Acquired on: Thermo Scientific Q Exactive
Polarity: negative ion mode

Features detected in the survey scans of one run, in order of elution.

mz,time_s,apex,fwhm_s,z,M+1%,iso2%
155.082,161,4.5e4,33,-,-,-
217.011,161,4.2e4,16,-,-,-
362.172,161,4.1e4,4,-,-,-
179.035,161,3.4e5,6,1,17,-
369.051,161,3.1e5,5,-,-,-
208.934,161,3.0e5,5,-,-,-
281.106,161,2.3e5,5,-,-,-
456.169,161,2.1e5,6,-,-,-
521.082,161,2.0e5,13,1,50,38
416.022,161,1.9e5,3,-,-,-
92.021,161,1.9e5,5,-,-,-
463.095,161,1.8e5,4,-,-,-
431.032,161,1.7e5,5,-,-,-
317.072,161,1.7e5,4,-,-,-
449.043,161,1.4e5,5,-,-,-
507.084,161,1.4e5,7,1,20,25
613.541,161,1.4e5,5,1,49,-
85.029,161,1.4e5,41,-,-,-
267.054,161,1.3e5,4,-,-,-
493.032,161,1.1e5,2,-,-,-
507.029,161,1.1e5,5,-,-,-
339.326,161,9.7e4,5,-,-,-
420.249,161,9.6e4,4,-,-,-
187.107,161,9.6e4,100,-,-,-
471.254,161,9.3e4,3,-,-,-
119.976,161,8.6e4,5,-,-,-
465.258,161,7.5e4,2,-,-,-
362.186,161,6.9e4,3,-,-,-
196.025,161,6.3e4,14,-,-,-
148.040,161,5.8e4,11,-,-,-
226.061,161,5.3e4,12,-,-,-
641.572,161,5.1e4,5,-,-,-
242.103,161,5.0e4,5,-,-,-
143.912,161,4.7e4,3,-,-,-
169.087,161,4.7e4,16,-,-,-
295.085,161,4.7e4,7,-,-,-
539.251,162,2.2e5,5,-,-,-
454.170,162,2.2e5,7,-,-,-
357.014,162,1.7e5,5,-,-,-
210.931,162,1.6e5,5,-,-,-
457.225,162,1.5e5,3,-,-,-
155.107,162,8.2e4,5,-,-,-
136.991,162,6.7e4,13,-,-,-
819.583,162,6.4e4,2,-,-,-
524.269,162,6.0e4,2,-,-,-
300.026,162,4.3e5,5,-,-,-
172.958,162,4.1e5,17,-,-,-
76.970,162,3.7e5,20,-,-,-
389.076,162,3.4e5,7,1,23,-
211.134,162,3.3e5,5,-,-,-
431.337,162,3.0e5,5,-,-,-
312.299,162,2.0e5,7,-,-,-
105.989,162,1.7e5,18,-,-,-
167.020,162,1.6e5,5,-,-,-
215.014,162,1.3e5,17,-,-,-
110.958,162,1.2e5,6,-,-,-
91.957,162,1.1e5,5,-,-,-
85.999,162,1.0e5,10,-,-,-
467.243,162,8.9e4,5,-,-,-
284.114,162,8.5e4,8,-,-,-
78.896,162,8.3e4,8,-,-,-
449.339,162,7.0e4,2,-,-,-
243.035,162,4.3e4,5,-,-,-
104.458,162,4.2e4,3,-,-,-
521.170,163,3.4e5,6,1,26,-
146.966,163,2.9e5,10,-,-,-
597.368,163,2.5e5,3,-,-,-
223.136,163,2.3e5,4,-,-,-
436.244,163,1.4e5,4,-,-,-
253.144,163,1.2e5,5,-,-,-
80.893,163,1.1e5,6,-,-,-
112.015,163,9.2e4,7,-,-,-
352.213,163,8.8e4,5,-,-,-
120.020,163,8.4e4,10,-,-,-
404.301,163,3.0e5,8,1,40,-
267.090,163,2.7e5,15,-,-,-
400.306,163,2.1e5,9,-,-,-
253.075,163,1.6e5,6,-,-,-
249.051,163,6.3e4,5,-,-,-
523.149,163,5.9e4,3,-,-,-
166.983,164,2.2e5,3,-,-,-
569.336,164,2.2e5,7,-,-,-
415.306,164,2.1e5,6,-,-,-
74.990,164,2.0e5,3,-,-,-
271.227,164,1.7e5,4,-,-,-
402.294,164,1.6e5,4,-,-,-
303.163,164,7.4e4,4,-,-,-
77.453,164,5.1e4,6,-,-,-
84.009,164,4.7e4,4,-,-,-
243.053,164,4.3e5,5,-,-,-
376.271,164,3.1e5,9,-,-,-
110.975,164,2.7e5,29,-,-,-
515.431,164,2.5e5,2,-,-,-
100.737,164,2.3e5,7,-,-,-
250.002,164,2.0e5,3,-,-,-
393.029,164,1.9e5,6,2,75,-
791.550,164,1.6e5,3,-,-,-
570.339,164,1.5e5,3,-,-,-
92.050,164,1.4e5,6,-,-,-
100.933,164,1.4e5,4,-,-,-
301.077,164,7.4e4,3,-,-,-
379.262,164,7.1e4,8,-,-,-
127.003,164,5.8e4,4,-,-,-
164.035,165,3.3e5,5,-,-,-
487.400,165,2.8e5,5,-,-,-
375.024,165,2.5e5,3,-,-,-
479.126,165,2.3e5,6,-,-,-
227.022,165,1.8e5,6,-,-,-
410.199,165,1.5e5,4,-,-,-
75.145,165,1.3e5,4,-,-,-
475.289,165,6.0e4,6,-,-,-
269.248,166,4.4e5,7,-,-,-
722.598,166,2.9e5,4,-,-,-
300.080,166,1.5e5,5,-,-,-
365.468,166,1.2e5,4,-,-,-
116.928,166,4.2e5,8,-,-,-
242.063,166,1.9e5,7,-,-,-
365.024,166,1.4e5,3,-,-,-
243.060,166,6.8e4,8,-,-,-
94.083,166,4.0e4,6,-,-,-
117.928,166,4.0e4,6,-,-,-
297.243,167,4.4e5,6,1,14,-
372.275,167,4.2e5,5,1,30,-
283.114,167,4.2e5,4,-,-,-
115.920,167,4.1e5,19,-,-,-
265.075,167,3.8e5,33,-,-,-
363.266,167,2.4e5,4,-,-,-
241.217,167,2.1e5,2,-,-,-
751.460,167,1.5e5,2,-,-,-
763.520,167,1.3e5,5,-,-,-
77.934,167,6.8e4,7,-,-,-
315.064,167,6.2e4,5,-,-,-
186.077,167,6.2e4,6,-,-,-
407.256,167,3.6e5,5,-,-,-
371.281,167,3.4e5,6,-,-,-
130.944,167,2.1e5,16,-,-,-
393.524,167,1.8e5,7,-,-,-
97.450,167,1.3e5,4,-,-,-
78.941,167,5.0e4,11,-,-,-
421.309,168,2.0e5,3,-,-,-
434.275,168,1.6e5,6,-,-,-
199.134,168,1.4e5,6,-,-,-
163.076,168,1.2e5,4,-,-,-
206.009,168,1.2e5,4,-,-,-
154.947,168,2.6e5,17,-,-,-
409.254,168,1.9e5,4,-,-,-
333.091,168,1.1e5,6,-,-,-
449.257,168,1.0e5,3,-,-,-
225.999,168,9.3e4,5,-,-,-
246.982,168,5.8e4,7,-,-,-
743.473,169,2.0e5,5,1,55,-
257.237,169,1.8e5,7,-,-,-
457.186,169,1.7e5,6,-,-,-
133.066,169,1.0e5,5,-,-,-
149.060,169,6.1e4,4,-,-,-
315.058,170,4.3e5,7,-,-,-
451.170,170,2.7e5,7,1,28,-
771.504,170,1.9e5,7,-,-,-
385.045,170,1.9e5,5,-,-,-
470.242,170,1.8e5,7,-,-,-
429.194,170,1.6e5,7,-,-,-
389.373,170,1.4e5,5,-,-,-
223.135,170,1.3e5,5,-,-,-
388.020,170,1.1e5,5,-,-,-
337.215,170,9.1e4,4,-,-,-
361.001,170,8.7e4,2,-,-,-
87.009,170,8.5e4,31,-,-,-
317.054,170,7.6e4,7,-,-,-
361.041,170,7.5e4,5,-,-,-
333.228,170,3.4e5,6,1,23,-
450.176,170,2.5e5,6,-,-,-
461.348,170,2.0e5,6,-,-,-
443.223,170,1.9e5,5,-,-,-
476.192,170,1.1e5,7,-,-,-
495.120,170,1.0e5,6,-,-,-
224.056,170,8.7e4,6,-,-,-
585.509,170,8.4e4,4,-,-,-
375.079,170,8.3e4,2,-,-,-
122.975,170,8.1e4,14,-,-,-
123.902,170,7.1e4,11,-,-,-
361.480,170,6.2e4,3,-,-,-
256.367,170,5.7e4,5,-,-,-
146.908,170,4.2e4,5,-,-,-
511.220,171,2.2e5,8,-,-,-
436.291,171,1.5e5,5,-,-,-
132.045,171,1.2e5,8,-,-,-
224.165,171,9.7e4,5,-,-,-
119.035,171,7.1e4,7,-,-,-
374.262,171,7.1e4,5,-,-,-
435.045,171,6.7e4,4,-,-,-
391.051,171,4.8e4,5,-,-,-
409.272,171,2.4e5,5,-,-,-
403.269,171,1.9e5,6,-,-,-
96.977,171,1.7e5,12,-,-,-
221.104,171,1.4e5,6,-,-,-
210.931,171,1.3e5,12,-,-,-
448.173,171,1.2e5,6,-,-,-
163.015,171,8.7e4,6,-,-,-
300.043,171,7.8e4,2,-,-,-
136.991,171,6.8e4,10,-,-,-
111.020,171,6.8e4,11,-,-,-
269.088,171,6.5e4,5,-,-,-
510.223,171,6.3e4,4,-,-,-
613.541,171,6.1e4,4,-,-,-
411.269,171,5.9e4,5,-,-,-
94.951,171,5.8e4,9,-,-,-
377.274,171,5.4e4,3,-,-,-
472.890,171,5.4e4,5,-,-,-
417.591,172,3.6e5,5,-,-,-
255.361,172,2.4e5,5,-,-,-
373.295,172,2.4e5,5,1,20,-
390.537,172,2.3e5,3,-,-,-
421.154,172,1.6e5,5,-,-,-
165.055,172,1.1e5,6,-,-,-
255.171,172,1.0e5,6,-,-,-
283.415,172,9.8e4,5,-,-,-
209.067,172,9.4e4,5,-,-,-
235.181,172,7.8e4,6,-,-,-
493.123,172,7.4e4,5,-,-,-
119.025,172,7.0e4,8,-,-,-
250.145,172,6.7e4,9,-,-,-
155.071,172,6.1e4,10,-,-,-
192.030,172,5.9e4,8,-,-,-
135.945,172,5.8e4,9,-,-,-
213.149,172,5.8e4,5,-,-,-
100.985,172,5.3e4,9,-,-,-
499.374,172,5.2e4,2,-,-,-
293.176,172,4.9e4,6,-,-,-
465.104,172,4.9e4,6,-,-,-
183.102,172,4.8e4,7,-,-,-
142.087,172,4.3e5,5,1,10,-
445.186,172,2.1e5,6,-,-,-
118.030,172,1.8e5,13,-,-,-
301.005,172,1.5e5,5,-,-,-
355.168,172,1.0e5,3,-,-,-
363.267,172,1.0e5,2,-,-,-
150.002,172,5.2e4,48,-,-,-
467.102,172,5.1e4,5,-,-,-
269.212,172,5.1e4,5,-,-,-
455.219,172,4.5e4,5,-,-,-
235.121,172,4.4e4,8,-,-,-
91.030,172,4.1e4,5,-,-,-
445.199,173,3.8e5,6,1,29,-
182.046,173,3.2e5,23,-,-,-
218.045,173,2.9e5,5,1,15,-
299.259,173,1.5e5,5,1,30,-
417.055,173,1.3e5,3,-,-,-
151.040,173,1.3e5,16,-,-,-
385.178,173,1.2e5,5,-,-,-
146.061,173,1.1e5,5,-,-,-
250.981,173,8.3e4,5,-,-,-
213.051,173,6.0e4,5,-,-,-
209.934,173,6.0e4,8,-,-,-
177.996,173,5.9e4,6,-,-,-
178.051,173,5.7e4,9,-,-,-
95.010,173,5.5e4,13,-,-,-
110.024,173,4.7e4,17,-,-,-
423.152,173,4.7e4,4,-,-,-
208.934,173,3.5e5,10,-,-,-
130.066,173,1.7e5,5,-,-,-
136.015,173,9.9e4,7,-,-,-
196.025,173,9.6e4,6,-,-,-
148.040,173,6.6e4,3,-,-,-
213.015,173,5.7e4,6,-,-,-
118.918,173,5.4e4,16,-,-,-
315.254,173,4.2e4,6,-,-,-
138.056,174,6.9e4,16,-,-,-
107.050,174,5.7e4,11,-,-,-
226.061,175,4.2e5,6,1,10,-
108.021,175,5.9e4,7,-,-,-
173.957,175,5.2e4,13,-,-,-
454.051,175,4.2e4,4,-,-,-
136.026,175,1.5e5,9,-,-,-
150.009,175,1.1e5,6,-,-,-
157.040,175,5.9e4,5,-,-,-
122.024,175,5.7e4,23,-,-,-
467.313,175,4.6e4,5,-,-,-
161.108,175,4.5e4,18,-,-,-
154.014,176,4.1e5,14,-,-,-
144.066,176,1.1e5,21,-,-,-
194.906,176,9.8e4,19,-,-,-
120.987,176,4.4e4,7,-,-,-
159.066,176,4.2e4,9,-,-,-
129.092,177,2.1e5,8,-,-,-
431.337,177,2.0e5,7,1,22,-
336.898,177,9.3e4,14,-,-,-
405.285,177,7.2e4,6,-,-,-
494.333,177,5.5e4,7,-,-,-
395.244,178,6.9e4,5,-,-,-
301.060,178,6.2e4,6,-,-,-
242.038,178,6.0e4,6,-,-,-
195.033,178,4.0e4,5,-,-,-
223.037,178,5.9e4,5,-,-,-
241.039,179,4.3e5,6,1,5,9
137.986,179,1.2e5,9,-,-,-
258.921,179,5.6e4,11,-,-,-
461.311,179,4.0e4,7,-,-,-
466.302,179,1.0e5,6,1,30,-
389.540,179,9.0e4,11,-,-,-
485.230,179,5.6e4,5,-,-,-
181.035,179,5.4e4,6,-,-,-
100.004,179,5.4e4,6,-,-,-
439.283,179,4.4e4,5,-,-,-
217.062,180,1.4e5,6,1,14,-
483.232,180,4.6e4,6,-,-,-
155.082,180,4.4e4,13,-,-,-
189.067,180,4.2e4,9,-,-,-
139.015,181,6.1e4,13,-,-,-
251.013,181,9.7e4,12,-,-,-
235.953,182,2.4e5,15,-,-,-
139.007,182,5.6e4,5,-,-,-
276.931,182,4.0e4,11,-,-,-
146.061,183,1.3e5,5,1,8,-
219.106,183,9.5e4,5,-,-,-
332.859,183,5.9e4,12,-,-,-
514.284,183,5.8e4,5,1,33,-
98.949,183,5.2e4,19,-,-,-
94.951,183,4.7e4,5,-,-,-
115.076,183,3.0e5,41,1,7,-
252.884,183,2.6e5,14,-,-,-
248.080,183,1.4e5,12,2,24,-
311.150,183,8.7e4,5,1,21,-
330.861,183,5.4e4,14,-,-,-
254.882,184,2.8e5,14,-,-,-
790.539,186,3.1e5,5,1,49,14
762.508,187,3.5e5,4,1,50,-
764.524,187,1.8e5,4,1,49,-
183.041,187,8.9e4,6,-,-,-
108.045,187,6.0e4,8,-,-,-
738.507,187,3.1e5,4,1,42,7
166.051,187,8.7e4,6,-,-,-
134.894,188,2.2e5,5,-,-,-
242.176,188,1.1e5,4,-,-,-
84.020,188,1.1e5,6,-,-,-
742.539,188,1.0e5,4,1,39,-
714.508,188,9.4e4,4,1,44,-
188.035,188,8.8e4,32,-,-,-
136.891,188,8.8e4,4,-,-,-
158.125,188,8.4e4,4,-,-,-
305.024,188,5.1e4,17,-,-,-
96.970,188,4.2e4,6,-,-,-
98.025,188,1.9e5,12,-,-,-
181.077,188,7.3e4,4,-,-,-
71.013,188,6.4e4,18,-,-,-
92.025,189,1.3e5,6,-,-,-
136.040,189,9.7e4,11,-,-,-
167.061,189,6.0e4,4,-,-,-
120.057,189,4.5e4,6,-,-,-
171.056,189,4.2e4,5,-,-,-
117.056,189,4.1e4,14,-,-,-
840.575,190,3.6e5,6,1,48,11
842.555,190,2.6e5,5,1,48,20
172.040,190,2.5e5,4,1,10,-
816.575,190,2.1e5,5,1,49,-
85.029,190,2.0e5,11,-,-,-
137.024,190,2.0e5,5,-,-,-
93.034,190,1.8e5,6,-,-,-
818.554,190,1.5e5,6,1,53,20
149.024,190,1.3e5,8,-,-,-
866.554,190,1.2e5,5,1,50,-
894.585,190,8.3e4,6,1,50,-
235.181,190,7.4e4,4,-,-,-
140.046,190,5.1e4,4,-,-,-
225.007,190,5.0e4,5,-,-,-
818.593,190,4.2e4,6,1,62,-
582.377,190,4.2e4,5,-,-,-
150.056,190,4.2e4,18,-,-,-
868.606,190,4.2e5,6,1,51,13
870.585,190,3.2e5,6,1,55,16
149.001,190,2.3e5,4,-,-,-
91.022,190,1.9e5,6,-,-,-
224.165,190,1.9e5,7,1,13,-
864.575,190,1.4e5,6,1,52,-
406.167,190,1.3e5,17,1,25,-
241.073,190,1.2e5,5,-,-,-
844.607,190,1.1e5,6,1,52,-
892.606,190,1.0e5,7,1,55,20
846.586,190,9.5e4,6,1,51,-
167.020,190,8.2e4,6,-,-,-
239.032,190,7.8e4,4,-,-,-
170.082,190,5.4e4,6,-,-,-
186.077,190,4.5e4,7,-,-,-
222.052,190,4.5e4,5,-,-,-
106.041,190,4.3e4,15,-,-,-
242.103,191,9.9e4,6,-,-,-
242.007,191,4.1e4,4,-,-,-
95.980,192,2.5e5,46,-,-,-
190.037,193,7.5e4,11,-,-,-
105.989,193,2.8e5,27,-,-,-
125.900,193,8.8e4,17,-,-,-
125.899,193,6.3e4,17,-,-,-
278.000,194,1.9e5,15,-,-,-
135.031,194,7.2e4,21,-,-,-
320.047,194,6.4e4,15,-,-,-
236.953,194,5.6e4,24,-,-,-
156.991,195,5.9e4,23,-,-,-
155.947,195,5.6e4,24,-,-,-
99.006,195,2.3e5,19,-,-,-
146.908,195,1.2e5,26,-,-,-
130.087,196,2.1e5,29,-,-,-
